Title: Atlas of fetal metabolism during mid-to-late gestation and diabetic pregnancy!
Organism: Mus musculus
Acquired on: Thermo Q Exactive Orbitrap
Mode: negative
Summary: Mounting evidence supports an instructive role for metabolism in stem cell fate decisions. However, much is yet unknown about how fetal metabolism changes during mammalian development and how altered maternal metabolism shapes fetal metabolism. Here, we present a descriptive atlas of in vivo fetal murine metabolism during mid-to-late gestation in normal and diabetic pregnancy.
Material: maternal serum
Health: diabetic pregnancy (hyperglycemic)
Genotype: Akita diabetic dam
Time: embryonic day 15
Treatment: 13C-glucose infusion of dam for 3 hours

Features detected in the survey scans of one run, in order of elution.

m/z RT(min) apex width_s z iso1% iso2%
340.946 11.08 1.1e4 49 - - -
131.081 11.14 1.1e5 38 - - -
182.954 11.14 1.0e5 191 - - -
251.040 11.14 3.3e4 35 - - -
354.941 11.14 1.8e4 49 - - -
349.087 11.14 1.2e4 17 - - -
308.915 11.19 3.6e4 66 - - -
171.073 11.19 1.9e4 21 - - -
187.119 11.19 1.5e4 32 - - -
122.031 11.19 1.2e4 316 - - -
134.046 11.19 1.0e4 28 - - -
273.022 11.19 1.0e4 21 - - -
521.981 11.25 1.0e5 28 1 12 -
182.956 11.31 1.0e5 130 - - -
159.112 11.31 7.3e4 32 - - -
386.032 11.31 6.0e4 28 1 20 -
335.046 11.31 3.8e4 97 - - -
279.072 11.31 3.4e4 32 - - -
199.105 11.31 2.6e4 32 - - -
543.963 11.31 1.8e4 21 - - -
433.023 11.31 1.5e4 73 - - -
94.976 11.31 1.1e4 21 - - -
194.945 11.37 4.5e4 94 - - -
162.892 11.37 3.2e4 36 - - -
411.041 11.37 2.7e4 70 - - -
156.893 11.37 2.0e4 29 - - -
160.891 11.37 1.8e4 36 - - -
236.869 11.37 1.8e4 29 - - -
159.892 11.37 1.8e4 32 - - -
243.095 11.37 1.6e4 25 - - -
467.955 11.37 1.6e4 60 - - -
161.892 11.37 1.3e4 36 - - -
265.077 11.37 1.3e4 29 - - -
191.036 11.37 1.1e4 22 - - -
240.869 11.43 4.1e4 32 - - -
234.871 11.43 2.6e4 32 - - -
242.872 11.43 2.0e4 29 - - -
239.870 11.43 1.9e4 29 - - -
184.942 11.43 1.3e4 22 - - -
164.894 11.43 1.2e4 32 - - -
